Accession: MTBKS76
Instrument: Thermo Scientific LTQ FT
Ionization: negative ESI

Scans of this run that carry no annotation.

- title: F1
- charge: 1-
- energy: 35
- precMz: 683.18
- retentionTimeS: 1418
M/Z | Abundance
:-: | :-:
230.99 | 58
248.96 | 999
250.09 | 57
271.16 | 348
272.05 | 70
295.24 | 19
433.11 | 978
434.18 | 173
460.20 | 24
461.10 | 26
466.84 | 32
477.26 | 25
478.63 | 23
499.28 | 22
520.99 | 22
522.04 | 44
553.30 | 46
553.95 | 572
555.03 | 56
595.01 | 30
598.18 | 28
614.50 | 22
634.89 | 90
635.83 | 155
637.02 | 556
638.04 | 223
639.22 | 96
640.10 | 75
653.32 | 154
654.34 | 25
658.16 | 60
659.20 | 26
663.42 | 20
664.27 | 35
664.97 | 212
665.99 | 54

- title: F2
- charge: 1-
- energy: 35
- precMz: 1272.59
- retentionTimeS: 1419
M/Z | Abundance
:-: | :-:
1226.27 | 999

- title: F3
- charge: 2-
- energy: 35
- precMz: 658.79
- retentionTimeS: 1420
M/Z | Abundance
:-: | :-:
599.29 | 213
610.90 | 12
611.95 | 20
612.72 | 15
635.70 | 999
636.73 | 15
637.56 | 19
932.33 | 16
1064.54 | 17
1094.31 | 36
1095.37 | 28
1226.31 | 293
1227.37 | 131
1272.10 | 23

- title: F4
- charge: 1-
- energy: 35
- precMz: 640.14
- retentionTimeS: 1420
M/Z | Abundance
:-: | :-:
270.99 | 222
272.09 | 24
474.99 | 999
476.11 | 145
551.01 | 19
554.03 | 45
592.82 | 13
595.90 | 710
596.97 | 130

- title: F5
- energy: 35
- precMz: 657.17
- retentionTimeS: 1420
M/Z | Abundance
:-: | :-:
434.82 | 112
448.24 | 44
460.98 | 66
463.84 | 43
493.27 | 364
494.16 | 145
495.18 | 83
510.09 | 52
529.27 | 63
535.17 | 71
573.99 | 45
576.10 | 243
577.17 | 96
588.83 | 67
589.76 | 284
593.25 | 508
594.04 | 182
595.08 | 206
596.47 | 52
597.11 | 52
598.12 | 104
609.07 | 545
610.06 | 775
611.03 | 983
611.97 | 410
613.14 | 132
619.11 | 80
620.17 | 266
621.11 | 56
623.72 | 134
632.35 | 628
633.39 | 65
635.18 | 185
636.96 | 999
638.06 | 299
639.04 | 87

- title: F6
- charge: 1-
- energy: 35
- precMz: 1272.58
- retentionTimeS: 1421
M/Z | Abundance
:-: | :-:
1226.31 | 999

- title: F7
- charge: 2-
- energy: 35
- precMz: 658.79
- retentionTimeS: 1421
M/Z | Abundance
:-: | :-:
599.27 | 234
611.08 | 20
612.03 | 17
612.80 | 12
635.62 | 999
636.68 | 33
638.37 | 13
932.28 | 21
1064.41 | 14
1094.33 | 48
1095.23 | 14
1226.23 | 251
1227.48 | 120
1272.14 | 21

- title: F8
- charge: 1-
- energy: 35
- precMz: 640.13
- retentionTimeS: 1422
M/Z | Abundance
:-: | :-:
271.13 | 222
272.11 | 20
474.99 | 999
475.99 | 148
550.86 | 17
553.93 | 43
592.95 | 11
593.93 | 12
595.82 | 769
596.94 | 137

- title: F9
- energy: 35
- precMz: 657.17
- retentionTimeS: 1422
M/Z | Abundance
:-: | :-:
331.30 | 37
391.04 | 32
433.10 | 51
435.89 | 30
447.54 | 31
449.18 | 33
452.11 | 30
460.23 | 27
489.18 | 35
493.09 | 109
495.06 | 70
520.59 | 37
535.17 | 49
537.26 | 43
564.17 | 29
566.25 | 28
576.19 | 103
589.83 | 142
593.18 | 280
594.12 | 73
595.24 | 131
597.12 | 39
598.20 | 27
609.14 | 556
609.96 | 447
611.04 | 999
612.09 | 254
613.01 | 106
620.03 | 77
621.22 | 39
632.21 | 436
633.26 | 120
634.56 | 33
637.04 | 352
638.09 | 274
639.12 | 121

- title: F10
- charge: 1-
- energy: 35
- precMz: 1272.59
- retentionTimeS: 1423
M/Z | Abundance
:-: | :-:
1226.26 | 999

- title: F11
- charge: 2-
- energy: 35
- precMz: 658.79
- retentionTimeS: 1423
M/Z | Abundance
:-: | :-:
599.29 | 337
611.05 | 27
612.27 | 25
613.00 | 17
635.52 | 999
636.20 | 246
637.26 | 25
638.09 | 26
639.30 | 18
641.41 | 12
932.37 | 15
1064.41 | 20
1094.42 | 32
1095.50 | 20
1226.31 | 311
1227.34 | 134
1272.34 | 28

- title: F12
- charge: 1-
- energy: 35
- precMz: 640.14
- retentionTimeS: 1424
M/Z | Abundance
:-: | :-:
270.99 | 225
272.08 | 17
474.97 | 999
476.03 | 120
550.94 | 22
553.86 | 51
594.12 | 10
595.87 | 890
597.02 | 108

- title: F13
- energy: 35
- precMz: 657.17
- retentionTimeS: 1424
M/Z | Abundance
:-: | :-:
330.88 | 32
391.14 | 43
448.15 | 45
449.13 | 41
493.06 | 274
494.01 | 59
495.15 | 66
509.81 | 38
510.51 | 35
518.87 | 34
535.30 | 69
537.15 | 43
564.15 | 34
565.09 | 44
576.06 | 104
577.21 | 35
587.68 | 64
588.97 | 42
589.83 | 166
590.97 | 43
592.35 | 60
593.16 | 271
594.08 | 100
594.93 | 49
599.02 | 33
608.94 | 471
609.93 | 870
611.03 | 999
612.08 | 206
613.17 | 109
620.21 | 36
631.99 | 307
632.78 | 165
637.03 | 437
638.13 | 155
638.96 | 57

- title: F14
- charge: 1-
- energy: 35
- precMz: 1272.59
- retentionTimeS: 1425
M/Z | Abundance
:-: | :-:
1226.31 | 999

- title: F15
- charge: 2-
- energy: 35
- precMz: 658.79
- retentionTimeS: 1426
M/Z | Abundance
:-: | :-:
589.97 | 15
599.30 | 378
610.98 | 44
612.09 | 69
613.28 | 16
635.69 | 999
637.18 | 36
638.11 | 21
639.64 | 11
1094.43 | 38
1095.43 | 19
1226.36 | 270
1227.38 | 158
1272.06 | 24

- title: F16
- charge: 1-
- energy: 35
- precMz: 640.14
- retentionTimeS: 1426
M/Z | Abundance
:-: | :-:
271.02 | 216
272.05 | 26
475.03 | 999
475.97 | 143
477.19 | 10
551.06 | 11
553.89 | 45
592.82 | 14
594.18 | 12
595.92 | 941
596.91 | 118

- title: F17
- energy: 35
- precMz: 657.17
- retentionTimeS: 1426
M/Z | Abundance
:-: | :-:
433.13 | 20
446.97 | 68
448.18 | 33
475.09 | 34
491.12 | 30
493.06 | 166
494.16 | 40
495.16 | 37
509.84 | 41
518.39 | 37
520.96 | 25
533.84 | 31
537.10 | 42
543.95 | 27
574.76 | 19
577.21 | 22
589.92 | 233
590.89 | 26
593.13 | 102
593.88 | 46
595.00 | 37
597.23 | 41
598.85 | 24
608.99 | 329
609.92 | 551
610.99 | 999
612.07 | 131
613.15 | 80
619.51 | 40
632.14 | 104
633.40 | 36
634.96 | 24
637.00 | 377
638.06 | 138
639.21 | 57
640.49 | 24

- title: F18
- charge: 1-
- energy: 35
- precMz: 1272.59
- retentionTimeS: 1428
M/Z | Abundance
:-: | :-:
1226.29 | 999

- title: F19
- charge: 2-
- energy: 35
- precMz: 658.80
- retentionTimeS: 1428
M/Z | Abundance
:-: | :-:
589.95 | 13
590.74 | 12
599.35 | 653
610.83 | 49
612.02 | 73
613.12 | 40
635.70 | 999
636.93 | 35
637.83 | 19
640.39 | 12
932.37 | 11
1064.61 | 24
1094.43 | 34
1226.33 | 245
1227.32 | 129
1272.31 | 14

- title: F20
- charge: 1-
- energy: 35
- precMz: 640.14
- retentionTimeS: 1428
M/Z | Abundance
:-: | :-:
270.97 | 244
272.00 | 22
475.01 | 970
475.98 | 139
550.97 | 17
554.07 | 42
593.13 | 14
595.89 | 999
596.85 | 106

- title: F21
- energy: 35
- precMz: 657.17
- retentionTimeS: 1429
M/Z | Abundance
:-: | :-:
331.25 | 24
333.12 | 24
386.01 | 31
391.17 | 53
432.98 | 37
434.38 | 22
446.89 | 40
448.09 | 43
468.70 | 36
479.46 | 32
493.23 | 182
494.08 | 44
495.12 | 53
496.27 | 27
535.03 | 48
566.04 | 54
575.97 | 41
577.41 | 27
589.91 | 168
593.09 | 117
594.18 | 57
596.04 | 28
608.89 | 274
609.94 | 517
611.02 | 999
611.99 | 244
613.07 | 109
618.63 | 32
620.11 | 77
621.13 | 37
632.12 | 40
635.03 | 24
637.06 | 182
638.05 | 95
639.14 | 61
640.13 | 32

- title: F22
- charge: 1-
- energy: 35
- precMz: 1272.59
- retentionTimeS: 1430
M/Z | Abundance
:-: | :-:
1226.28 | 999

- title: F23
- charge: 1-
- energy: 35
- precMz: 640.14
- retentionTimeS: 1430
M/Z | Abundance
:-: | :-:
271.05 | 228
272.09 | 25
474.95 | 999
476.06 | 155
518.77 | 12
551.10 | 17
553.89 | 57
592.86 | 18
593.74 | 14
595.87 | 960
596.91 | 138
621.22 | 10

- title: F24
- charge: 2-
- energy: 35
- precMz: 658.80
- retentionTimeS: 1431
M/Z | Abundance
:-: | :-:
589.91 | 34
590.86 | 13
599.32 | 999
600.01 | 13
610.50 | 20
611.26 | 119
612.10 | 67
613.05 | 51
614.02 | 12
635.49 | 649
636.16 | 232
637.33 | 22
638.13 | 17
639.08 | 20
640.03 | 12
1064.47 | 11
1094.37 | 34
1095.26 | 13
1226.27 | 179
1227.33 | 139
1271.91 | 20

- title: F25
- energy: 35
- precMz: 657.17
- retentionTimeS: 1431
M/Z | Abundance
:-: | :-:
385.81 | 31
419.25 | 25
433.07 | 80
434.12 | 33
449.14 | 42
467.89 | 25
475.08 | 27
493.14 | 200
494.17 | 78
495.07 | 82
496.02 | 27
512.98 | 24
514.97 | 29
535.16 | 109
536.52 | 30
537.19 | 24
589.86 | 75
593.04 | 46
595.21 | 37
597.12 | 37
609.07 | 166
610.03 | 398
610.99 | 999
611.98 | 418
613.09 | 115
619.47 | 47
620.13 | 24
620.90 | 26
632.06 | 68
632.79 | 56
633.83 | 38
634.78 | 105
636.08 | 28
637.18 | 206
637.86 | 59
638.95 | 36

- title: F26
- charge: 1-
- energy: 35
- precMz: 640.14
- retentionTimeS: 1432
M/Z | Abundance
:-: | :-:
271.08 | 249
272.07 | 23
475.03 | 999
476.05 | 133
551.05 | 10
553.97 | 47
592.35 | 13
593.10 | 11
594.35 | 16
595.90 | 989
596.89 | 132

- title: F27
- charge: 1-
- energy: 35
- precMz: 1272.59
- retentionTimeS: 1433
M/Z | Abundance
:-: | :-:
1226.28 | 999

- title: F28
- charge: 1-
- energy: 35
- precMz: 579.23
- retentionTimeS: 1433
M/Z | Abundance
:-: | :-:
417.26 | 11
445.08 | 41
532.43 | 13
533.16 | 13
535.02 | 999
536.12 | 21

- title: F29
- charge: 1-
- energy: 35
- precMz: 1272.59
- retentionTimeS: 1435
M/Z | Abundance
:-: | :-:
1226.32 | 999

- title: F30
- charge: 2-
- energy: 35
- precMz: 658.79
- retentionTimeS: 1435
M/Z | Abundance
:-: | :-:
599.36 | 323
610.85 | 18
611.91 | 16
613.02 | 22
635.68 | 999
636.79 | 31
637.64 | 27
638.59 | 13
640.17 | 14
932.31 | 24
1064.35 | 19
1094.44 | 45
1095.35 | 17
1226.31 | 293
1227.35 | 163
1272.03 | 34
1273.12 | 14

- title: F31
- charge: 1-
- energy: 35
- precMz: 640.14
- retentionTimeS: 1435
M/Z | Abundance
:-: | :-:
271.02 | 204
272.04 | 18
431.11 | 20
475.04 | 937
476.08 | 98
518.95 | 10
551.05 | 14
553.92 | 47
592.90 | 24
593.95 | 18
595.88 | 999
596.87 | 123

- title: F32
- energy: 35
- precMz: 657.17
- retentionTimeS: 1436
M/Z | Abundance
:-: | :-:
203.12 | 32
331.07 | 71
386.13 | 56
417.39 | 34
433.22 | 41
434.09 | 37
452.11 | 47
470.22 | 34
477.18 | 32
493.09 | 281
494.23 | 116
495.16 | 62
512.06 | 28
525.24 | 34
535.23 | 104
566.94 | 49
574.14 | 38
577.15 | 36
589.75 | 231
593.11 | 58
595.09 | 72
596.02 | 40
597.14 | 43
597.98 | 28
598.69 | 42
609.75 | 311
611.04 | 702
611.99 | 207
613.03 | 95
632.23 | 999
633.23 | 75
634.65 | 112
636.55 | 61
637.23 | 114
638.12 | 256
639.25 | 103

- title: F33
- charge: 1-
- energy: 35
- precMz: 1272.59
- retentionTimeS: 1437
M/Z | Abundance
:-: | :-:
1226.32 | 999

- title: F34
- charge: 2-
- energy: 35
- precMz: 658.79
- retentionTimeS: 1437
M/Z | Abundance
:-: | :-:
599.32 | 124
612.97 | 18
635.65 | 999
636.98 | 30
637.89 | 10
932.30 | 21
1064.31 | 11
1094.40 | 38
1226.33 | 267
1227.32 | 105
1272.08 | 30

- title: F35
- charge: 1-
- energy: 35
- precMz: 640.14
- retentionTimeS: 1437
M/Z | Abundance
:-: | :-:
271.01 | 213
272.04 | 14
431.04 | 22
475.03 | 940
476.11 | 98
550.99 | 18
553.95 | 36
592.98 | 25
594.00 | 18
595.89 | 999
596.96 | 119

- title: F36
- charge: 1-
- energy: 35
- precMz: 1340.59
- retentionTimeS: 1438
M/Z | Abundance
:-: | :-:
1226.34 | 83
1227.37 | 26
1248.38 | 32
1292.42 | 11
1294.22 | 999

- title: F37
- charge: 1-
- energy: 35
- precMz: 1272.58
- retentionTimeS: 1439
M/Z | Abundance
:-: | :-:
1226.33 | 999

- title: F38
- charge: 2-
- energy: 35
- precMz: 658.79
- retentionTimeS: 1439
M/Z | Abundance
:-: | :-:
599.36 | 110
635.62 | 999
636.83 | 17
637.71 | 25
638.53 | 10
932.40 | 17
1064.41 | 16
1094.34 | 39
1095.43 | 20
1226.30 | 295
1227.36 | 116
1272.10 | 26

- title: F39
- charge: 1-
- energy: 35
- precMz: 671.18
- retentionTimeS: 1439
M/Z | Abundance
:-: | :-:
262.06 | 35
301.32 | 37
379.00 | 40
395.09 | 31
449.27 | 97
450.18 | 33
461.17 | 31
463.17 | 999
467.70 | 36
479.71 | 32
489.27 | 36
490.97 | 37
504.95 | 186
505.78 | 32
507.04 | 333
508.05 | 174
509.00 | 104
533.87 | 48
550.87 | 34
589.21 | 63
590.00 | 39
593.02 | 71
595.01 | 42
606.90 | 67
610.58 | 32
614.03 | 38
622.99 | 54
624.39 | 919
625.13 | 342
626.17 | 220
627.12 | 130
633.09 | 35
643.58 | 50
647.62 | 88
649.07 | 64
651.44 | 70

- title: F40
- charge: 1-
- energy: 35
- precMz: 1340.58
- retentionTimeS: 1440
M/Z | Abundance
:-: | :-:
1226.29 | 78
1227.34 | 29
1248.42 | 25
1292.11 | 15
1294.12 | 999
